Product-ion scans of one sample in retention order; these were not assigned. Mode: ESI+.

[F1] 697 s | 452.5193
    123.089;54
    186.187;50
    191.190;49
    201.073;61
    214.253;59
    268.965;46
    281.992;44
    282.952;45
    294.951;44
    349.186;48
    382.163;49
    384.214;67
    395.154;46
    410.339;45
    450.200;79
    450.403;45
    450.736;45
    452.520;999

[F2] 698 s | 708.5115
    227.007;48
    383.238;103
    439.313;205
    440.317;47
    495.390;999
    496.394;337
    497.397;88
    551.466;545
    552.467;170
    607.544;145
    608.545;71
    663.619;657
    664.623;246
    665.634;45

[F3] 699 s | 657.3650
    122.132;466
    159.008;602
    252.943;500
    263.988;704
    271.044;488
    281.316;556
    299.372;545
    352.989;999
    353.144;647
    367.368;500
    436.492;511
    456.895;579
    481.564;488
    520.375;466
    593.945;511
    626.109;466
    642.330;579
    651.097;477

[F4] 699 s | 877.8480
    213.193;45
    215.142;144
    215.181;91
    217.158;999
    218.160;138
    219.162;41
    227.007;111
    234.197;42
    282.259;41
    520.357;42
    537.491;40
    538.063;41
    628.088;40
    742.051;58
    860.265;40

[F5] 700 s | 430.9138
    159.037;139
    227.056;999
    228.057;121
    289.224;59
    295.071;51
    297.124;74
    327.353;59
    330.867;63
    331.327;86
    371.390;71
    385.365;69
    411.488;59
    415.446;79
    428.426;124
    429.367;102

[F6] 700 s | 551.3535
    159.039;221
    172.146;226
    201.049;252
    227.232;232
    266.082;242
    325.095;247
    464.729;258
    465.439;232
    481.482;600
    493.809;226
    508.775;999
    509.786;352
    519.568;274
    533.817;274
    535.659;226
    548.627;310
    549.070;226
    549.826;242

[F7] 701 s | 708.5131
    383.317;48
    439.406;169
    440.409;58
    495.495;812
    496.499;190
    497.500;57
    551.582;352
    552.586;133
    607.670;149
    608.675;59
    663.761;999
    664.765;419
    665.768;129

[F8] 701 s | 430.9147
    159.035;204
    218.213;80
    225.073;64
    227.056;999
    227.091;58
    228.058;115
    231.183;52
    253.287;53
    321.001;54
    342.394;58
    354.436;53
    371.395;53
    375.349;54
    415.439;86
    428.479;53
    428.920;52
    429.357;60
    429.415;56

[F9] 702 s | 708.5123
    383.332;62
    439.420;165
    440.425;75
    495.512;801
    496.515;271
    497.520;40
    551.603;401
    552.605;154
    607.692;161
    608.694;64
    663.784;999
    664.787;479
    665.789;102

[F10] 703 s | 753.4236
    94.113;219
    95.116;53
    205.185;56
    292.343;44
    419.460;130
    419.961;65
    447.511;44
    584.647;44
    614.660;40
    628.706;42
    685.774;999
    686.777;457
    687.783;110
    697.110;41
    737.034;45
    750.896;49
    751.283;41
    751.853;63

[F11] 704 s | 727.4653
    685.605;999
    686.608;406
    687.611;108

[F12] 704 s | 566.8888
    135.036;127
    159.004;267
    160.002;117
    227.007;999
    295.009;441
    297.078;119
    326.977;164
    363.017;298
    367.267;156
    431.020;348
    439.286;127
    497.380;119
    527.050;125
    546.502;153
    547.470;119
    563.495;135
    564.483;132
    564.756;195

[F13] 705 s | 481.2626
    159.006;328
    199.142;395
    312.070;428
    335.220;294
    349.238;403
    365.439;319
    379.413;420
    393.294;445
    413.287;319
    436.458;370
    440.325;454
    441.404;999
    442.403;621
    464.450;328
    467.307;420
    474.937;336
    478.651;386
    479.455;764

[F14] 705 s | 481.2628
    95.046;60
    111.116;62
    177.116;56
    233.847;55
    247.204;54
    255.285;80
    258.282;62
    284.282;54
    359.205;54
    437.357;56
    441.299;108
    442.292;98
    462.498;64
    476.509;72
    478.270;56
    478.504;64
    479.302;104
    481.263;999

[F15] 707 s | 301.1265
    152.065;67
    165.008;70
    184.888;76
    231.104;74
    257.173;78
    299.167;70
    299.196;67
    301.127;999

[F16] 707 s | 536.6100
    158.963;153
    226.952;178
    231.092;98
    256.260;231
    257.275;86
    265.964;296
    271.165;92
    273.053;100
    281.253;98
    284.291;139
    309.257;90
    362.930;88
    363.166;96
    425.174;98
    492.557;92
    534.292;100
    534.562;131
    536.612;999

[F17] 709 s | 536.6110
    108.084;85
    156.959;83
    226.954;393
    228.100;93
    238.253;85
    254.280;91
    256.260;85
    265.956;113
    266.965;96
    358.896;100
    403.497;125
    458.940;123
    481.257;89
    492.549;189
    507.326;113
    509.545;130
    520.586;93
    536.606;999

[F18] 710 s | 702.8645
    122.095;107
    158.965;137
    191.132;61
    226.952;999
    294.935;137
    311.750;74
    362.931;178
    430.914;426
    498.897;136
    566.885;263
    569.026;73
    607.410;77
    612.896;65
    634.875;87
    666.442;67
    699.395;79
    700.601;89
    701.270;75

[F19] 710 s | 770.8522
    108.083;161
    129.985;93
    158.965;241
    226.952;999
    256.181;85
    256.962;106
    362.927;227
    430.913;329
    447.299;80
    469.926;120
    498.896;301
    499.915;82
    516.254;101
    566.882;118
    634.867;221
    663.425;88
    685.372;87
    755.150;87

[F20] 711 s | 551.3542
    109.109;98
    195.140;98
    199.104;148
    244.287;114
    247.233;116
    284.316;120
    368.415;96
    393.230;88
    425.151;96
    425.250;94
    444.180;92
    481.302;198
    482.305;186
    508.584;999
    509.586;270
    548.656;166
    549.337;94
    549.382;92

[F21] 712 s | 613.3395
    108.089;818
    109.094;369
    200.966;348
    243.960;319
    255.309;319
    282.350;348
    303.226;319
    331.975;413
    492.588;333
    545.153;326
    545.325;326
    554.365;420
    609.441;377
    609.711;572
    611.115;391
    611.390;999
    611.463;319
    611.750;333

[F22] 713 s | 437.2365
    127.154;943
    301.186;647
    301.213;647
    308.997;777
    313.918;906
    321.863;999
    333.001;703
    366.254;832
    369.170;684
    369.285;925
    371.196;796
    374.277;684
    410.503;647
    420.426;796
    434.191;758
    435.224;684
    435.271;666
    435.309;980

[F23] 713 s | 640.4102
    171.061;126
    218.925;126
    226.955;126
    227.191;124
    283.274;137
    301.175;147
    362.933;287
    362.959;124
    447.909;124
    469.325;153
    520.598;134
    569.328;224
    570.343;187
    571.384;126
    637.382;324
    637.478;184
    637.513;129
    640.417;999

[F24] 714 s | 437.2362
    173.069;480
    228.187;626
    232.901;693
    252.857;613
    309.072;613
    320.847;746
    364.154;493
    367.188;759
    368.757;693
    392.387;746
    397.163;546
    433.977;533
    434.272;666
    434.682;573
    434.741;653
    435.018;573
    435.253;999
    435.292;666

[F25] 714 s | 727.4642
    177.106;122
    185.065;113
    226.942;169
    243.162;113
    380.226;126
    416.312;149
    426.262;117
    435.176;113
    441.317;144
    631.357;115
    634.848;120
    657.331;133
    659.467;117
    683.218;124
    685.400;999
    686.403;499
    724.414;165
    725.002;115

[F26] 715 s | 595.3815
    134.995;366
    169.187;408
    184.875;549
    199.156;359
    226.941;999
    325.035;366
    362.905;661
    389.828;338
    494.549;366
    525.263;816
    526.257;541
    530.495;563
    537.586;366
    579.333;352
    588.441;359
    592.368;352
    592.472;436
    593.216;331

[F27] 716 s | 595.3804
    159.001;306
    186.134;335
    200.154;505
    227.006;999
    244.004;276
    295.014;306
    359.295;264
    363.016;364
    409.288;264
    439.408;317
    456.397;323
    492.913;282
    503.388;306
    525.410;846
    526.418;323
    592.591;270
    593.476;358
    593.665;312

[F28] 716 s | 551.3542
    160.169;87
    208.007;75
    227.290;87
    266.049;70
    309.317;64
    383.344;67
    417.109;64
    430.839;70
    481.383;93
    482.386;95
    503.361;93
    504.385;64
    508.666;999
    509.664;223
    510.676;89
    541.476;66
    548.481;64
    549.473;78

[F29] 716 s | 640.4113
    186.124;449
    198.020;687
    227.004;999
    233.161;495
    245.168;458
    266.033;430
    317.226;595
    339.092;467
    339.308;467
    402.347;430
    481.468;486
    493.664;449
    495.697;440
    531.036;467
    553.417;486
    572.439;449
    638.541;568
    638.830;559

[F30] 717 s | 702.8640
    159.041;442
    227.060;950
    363.100;433
    402.140;192
    431.119;999
    431.176;126
    432.125;263
    499.141;97
    505.598;97
    540.014;99
    552.535;102
    567.165;183
    584.230;102
    635.180;234
    682.435;135
    699.754;157
    699.799;155
    700.367;110

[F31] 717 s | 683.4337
    165.088;564
    201.051;564
    227.062;823
    244.175;529
    353.006;552
    355.242;599
    357.433;599
    363.102;599
    441.081;623
    463.167;529
    463.497;611
    612.625;611
    613.646;999
    614.641;752
    618.314;576
    678.758;529
    681.728;670
    681.774;717

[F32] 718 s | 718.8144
    159.040;999
    200.197;409
    227.060;622
    228.192;386
    266.088;716
    331.109;425
    363.090;543
    398.787;441
    410.491;425
    431.116;504
    446.424;401
    449.200;378
    511.601;386
    536.785;393
    544.799;393
    582.211;378
    715.779;622
    717.147;401

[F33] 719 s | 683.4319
    159.041;999
    227.062;678
    266.091;917
    294.136;403
    313.104;422
    432.469;413
    440.418;642
    467.526;449
    495.496;596
    547.223;504
    567.160;422
    597.606;431
    613.645;468
    613.655;541
    614.643;403
    681.047;413
    681.717;486
    681.763;807

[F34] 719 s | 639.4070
    122.157;394
    130.049;394
    136.177;428
    141.117;386
    159.039;411
    161.175;369
    207.200;436
    227.059;999
    257.182;394
    306.005;386
    319.157;386
    419.442;386
    447.434;411
    569.596;554
    570.581;621
    636.690;394
    636.800;688
    637.662;445

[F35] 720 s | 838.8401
    159.037;134
    179.199;94
    219.208;90
    227.061;999
    266.089;112
    352.414;88
    363.102;160
    431.120;109
    499.130;155
    522.845;87
    567.162;249
    635.188;150
    677.177;93
    703.195;159
    704.198;99
    771.224;140
    771.845;112
    773.896;103

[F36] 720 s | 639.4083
    108.128;581
    170.172;675
    221.256;648
    227.062;675
    229.070;729
    273.226;634
    301.321;608
    402.129;634
    406.029;608
    431.136;648
    503.455;581
    553.591;756
    554.641;756
    567.575;594
    570.590;608
    572.528;621
    636.715;999
    636.760;716

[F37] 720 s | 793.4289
    227.056;217
    442.372;119
    450.723;113
    508.786;138
    515.490;494
    516.494;334
    517.502;160
    525.101;113
    537.483;999
    538.344;121
    538.494;464
    539.491;317
    563.655;115
    577.626;121
    589.671;124
    647.771;113
    727.809;187
    791.928;126

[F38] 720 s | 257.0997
    73.000;895
    124.104;809
    153.169;999
    187.155;792
    188.202;672
    199.217;895
    217.221;654
    239.262;637
    255.291;723
    255.320;689

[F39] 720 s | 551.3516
    148.191;182
    159.038;238
    227.065;154
    228.068;161
    303.269;154
    415.373;168
    435.408;164
    442.495;199
    464.735;171
    481.488;821
    482.498;349
    488.141;189
    492.782;154
    508.788;999
    509.009;161
    509.794;321
    515.072;189
    519.069;157

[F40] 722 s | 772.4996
    93.938;72
    159.038;162
    227.060;999
    363.100;257
    431.120;169
    431.528;83
    471.929;80
    499.140;198
    515.484;71
    567.169;183
    635.178;344
    636.186;90
    703.200;122
    737.124;86
    768.669;87
    769.823;112
    770.830;84
    770.955;79

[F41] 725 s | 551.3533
    133.106;427
    155.093;359
    189.016;435
    243.980;350
    245.157;367
    281.998;376
    282.352;359
    284.343;350
    447.961;401
    481.337;999
    504.413;367
    508.382;367
    548.394;359
    548.495;384
    548.574;461
    549.378;555
    549.431;606
    549.532;495

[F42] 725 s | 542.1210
    108.099;363
    155.984;363
    176.093;355
    226.984;999
    259.189;438
    273.941;413
    319.180;355
    403.212;404
    404.987;413
    428.916;371
    436.509;479
    459.037;404
    491.573;363
    507.408;462
    508.862;388
    538.688;735
    539.353;462
    539.412;446

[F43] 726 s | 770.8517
    108.091;79
    158.990;228
    226.987;999
    266.000;133
    294.981;102
    362.983;309
    430.985;213
    465.289;88
    489.709;84
    494.654;78
    498.980;249
    499.988;115
    566.977;252
    634.974;397
    702.507;87
    702.969;301
    767.791;115
    768.701;81

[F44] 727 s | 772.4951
    158.988;359
    159.998;146
    165.057;149
    183.130;141
    226.989;999
    227.992;177
    362.984;398
    430.980;820
    432.999;146
    446.346;149
    470.003;152
    498.982;519
    499.964;146
    566.982;304
    606.500;157
    634.983;516
    676.057;157
    770.969;447

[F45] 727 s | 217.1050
    71.901;36
    106.885;27
    171.142;28
    190.165;34
    206.248;36
    215.128;144
    217.108;999

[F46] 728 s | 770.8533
    226.955;999
    227.959;111
    268.965;69
    325.073;70
    362.935;352
    364.947;76
    369.904;98
    430.922;138
    446.309;72
    468.303;73
    498.908;194
    566.905;239
    606.416;80
    634.890;288
    645.176;83
    694.478;83
    702.882;120
    768.766;102

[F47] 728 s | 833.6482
    158.967;110
    226.956;999
    227.960;106
    252.886;106
    294.942;120
    355.070;110
    356.087;118
    430.918;274
    456.007;108
    459.895;104
    466.561;106
    566.897;231
    569.872;112
    581.447;205
    702.870;183
    771.508;116
    829.527;120
    831.475;110

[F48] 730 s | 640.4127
    108.068;999
    122.089;306
    136.099;333
    197.951;313
    242.891;300
    243.923;300
    378.295;326
    379.294;293
    423.078;340
    432.893;313
    506.889;320
    554.118;326
    559.843;306
    569.244;699
    570.248;872
    571.200;300
    637.330;293
    638.280;419

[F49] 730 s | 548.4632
    199.076;177
    215.061;166
    217.058;198
    250.966;187
    270.207;166
    270.278;184
    298.237;350
    298.274;319
    326.266;298
    331.132;225
    362.887;184
    381.254;194
    439.180;184
    481.209;999
    503.159;166
    534.500;212
    546.301;173
    546.342;180

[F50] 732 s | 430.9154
    158.987;150
    160.000;50
    226.987;999
    227.992;54
    294.980;60
    315.235;54
    362.353;43
    362.975;47
    363.240;48
    367.230;60
    397.296;47
    415.321;55
    416.317;55
    427.408;53
    427.791;51
    429.236;145
    429.336;49
    429.381;88

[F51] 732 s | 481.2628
    146.101;234
    199.114;234
    229.113;283
    230.130;195
    255.323;195
    259.320;219
    265.997;283
    334.261;210
    335.379;195
    370.392;565
    371.384;229
    405.681;214
    424.898;200
    441.366;999
    443.100;248
    447.144;219
    451.883;253
    478.571;219

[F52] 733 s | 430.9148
    129.990;50
    158.964;168
    180.020;62
    184.891;49
    189.091;55
    199.181;58
    226.957;999
    227.956;58
    292.959;50
    309.287;49
    311.297;57
    362.019;63
    362.190;61
    389.177;54
    397.232;71
    415.264;68
    428.309;61
    429.318;149

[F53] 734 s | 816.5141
    134.024;553
    150.134;694
    226.959;999
    239.093;553
    244.173;588
    341.127;553
    430.935;646
    460.300;623
    490.998;729
    577.398;635
    613.408;670
    649.444;611
    780.364;646
    797.829;705
    798.577;623
    804.753;646
    813.475;811
    814.651;670

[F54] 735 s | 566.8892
    158.968;564
    226.956;999
    265.970;205
    268.313;135
    282.326;146
    294.943;257
    344.976;132
    362.935;864
    363.932;184
    430.922;459
    478.563;151
    522.570;373
    523.555;135
    528.052;143
    533.789;159
    536.578;189
    536.819;135
    565.364;140

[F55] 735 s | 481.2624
    156.147;538
    187.044;582
    214.126;560
    226.257;505
    227.228;494
    240.280;571
    246.090;505
    254.285;516
    283.349;571
    291.229;505
    307.833;483
    311.342;516
    342.928;560
    441.308;999
    442.299;791
    464.535;670
    478.776;626
    479.264;571

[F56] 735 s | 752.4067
    226.954;155
    381.832;55
    430.947;57
    555.878;63
    637.283;64
    683.444;80
    693.368;204
    694.351;55
    695.354;70
    709.394;999
    710.394;538
    710.503;63
    711.396;912
    712.395;350
    713.245;60
    713.402;101
    749.583;78
    749.876;57

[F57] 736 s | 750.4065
    158.970;43
    693.360;52
    695.359;44
    709.393;999
    710.396;406
    711.393;616
    712.395;203
    713.397;44
    746.858;74
    747.862;62

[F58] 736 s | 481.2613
    108.951;260
    146.112;289
    232.960;254
    254.287;503
    258.285;341
    276.946;243
    282.332;428
    283.333;295
    310.346;277
    324.324;260
    410.983;260
    441.305;999
    442.311;433
    464.533;416
    478.545;335
    478.657;277
    478.802;520
    479.357;266

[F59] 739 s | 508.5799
    169.937;435
    195.088;314
    226.899;999
    242.872;400
    256.202;500
    270.246;321
    283.111;314
    288.072;335
    307.893;335
    319.208;314
    437.128;521
    437.160;378
    441.184;785
    464.394;471
    492.396;593
    505.153;364
    506.176;314
    506.408;500

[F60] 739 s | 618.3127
    297.029;130
    314.978;987
    315.988;236
    316.977;328
    318.012;117
    332.985;560
    333.986;105
    334.983;178
    521.095;897
    522.100;302
    523.095;442
    524.093;181
    525.138;101
    577.143;999
    578.147;160
    579.139;485
    580.143;155
    616.234;148

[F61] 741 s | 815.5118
    150.110;510
    160.952;520
    226.923;999
    228.930;581
    230.130;530
    235.120;591
    245.136;510
    259.144;510
    418.233;591
    447.848;755
    489.266;581
    505.249;663
    579.306;540
    591.314;551
    733.372;520
    813.406;673
    813.556;948
    815.523;765

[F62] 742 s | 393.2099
    102.927;500
    158.988;938
    178.100;524
    179.084;621
    188.996;475
    226.983;438
    238.200;487
    256.944;561
    325.064;353
    377.809;451
    390.243;573
    391.062;682
    391.231;999
    391.295;378

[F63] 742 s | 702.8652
    130.009;179
    158.985;486
    183.094;128
    226.986;999
    229.001;107
    271.128;132
    279.020;105
    289.147;204
    294.987;126
    305.116;120
    333.246;109
    345.213;290
    361.195;189
    362.982;303
    430.983;730
    498.978;181
    566.972;261
    680.537;107

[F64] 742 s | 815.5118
    226.988;825
    237.154;281
    266.007;299
    420.964;365
    431.338;305
    445.356;281
    485.878;299
    509.094;281
    522.673;443
    570.971;329
    603.559;311
    709.485;436
    736.111;293
    788.084;359
    789.448;335
    812.625;323
    812.791;383
    813.786;999

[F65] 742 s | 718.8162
    152.140;511
    217.144;489
    226.988;999
    271.033;587
    430.971;782
    460.871;608
    468.875;511
    482.344;521
    482.392;478
    498.980;554
    520.547;478
    561.956;511
    650.559;716
    679.613;565
    691.574;467
    714.073;532
    715.519;868
    716.538;663

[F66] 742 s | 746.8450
    693.453;56
    709.489;999
    710.492;334
    711.486;106

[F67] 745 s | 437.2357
    164.977;649
    224.114;649
    252.280;583
    300.890;649
    301.100;999
    320.777;749
    322.858;666
    434.177;649
    435.112;933
    435.170;500

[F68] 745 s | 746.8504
    693.175;45
    709.202;999
    710.204;256
    711.199;108

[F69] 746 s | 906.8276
    226.895;804
    362.834;469
    430.805;286
    498.771;211
    537.093;460
    555.096;384
    581.069;393
    587.112;324
    588.119;225
    613.086;340
    631.094;648
    632.101;365
    634.721;489
    661.124;201
    702.694;300
    770.654;403
    903.338;999
    904.343;661

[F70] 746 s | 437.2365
    129.956;728
    185.847;728
    186.034;678
    195.069;660
    226.887;711
    236.865;796
    265.903;745
    289.089;660
    304.807;728
    326.836;694
    360.130;694
    367.112;745
    371.069;745
    375.178;830
    392.113;610
    424.890;932
    435.080;762
    435.118;999

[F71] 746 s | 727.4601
    200.058;249
    226.897;358
    226.920;249
    243.888;234
    253.818;315
    370.939;244
    424.982;354
    481.184;229
    491.788;229
    566.726;229
    619.753;282
    627.271;244
    657.207;244
    657.735;234
    685.263;999
    686.260;268
    725.303;382
    725.616;234

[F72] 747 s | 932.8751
    117.064;223
    158.923;211
    172.071;243
    226.896;314
    324.979;243
    430.797;434
    493.105;271
    503.115;243
    504.134;251
    534.126;541
    535.137;318
    567.105;275
    579.113;613
    580.119;267
    632.640;207
    638.111;999
    639.118;462
    730.303;259

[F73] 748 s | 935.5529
    158.924;273
    226.892;999
    442.184;172
    476.135;264
    503.120;242
    504.122;319
    534.128;694
    535.133;235
    551.092;210
    551.129;167
    552.089;235
    563.135;169
    566.745;169
    579.112;773
    580.111;316
    638.115;199
    667.124;292
    702.700;239

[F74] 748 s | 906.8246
    158.925;170
    226.895;999
    362.830;149
    430.801;152
    537.091;483
    538.091;221
    555.096;172
    581.073;270
    587.115;186
    613.087;181
    631.096;518
    632.091;225
    634.716;196
    661.139;213
    702.694;220
    770.661;377
    903.339;326
    904.334;162

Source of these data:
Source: Cyanobacteria
MS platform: maXis
Preparation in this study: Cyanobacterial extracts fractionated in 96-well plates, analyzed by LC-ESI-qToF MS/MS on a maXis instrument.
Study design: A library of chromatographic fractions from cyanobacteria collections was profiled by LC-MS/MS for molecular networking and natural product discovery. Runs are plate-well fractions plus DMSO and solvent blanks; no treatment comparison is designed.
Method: LC-ESI-qToF MS/MS, maXis
Project: Cyanobacteria
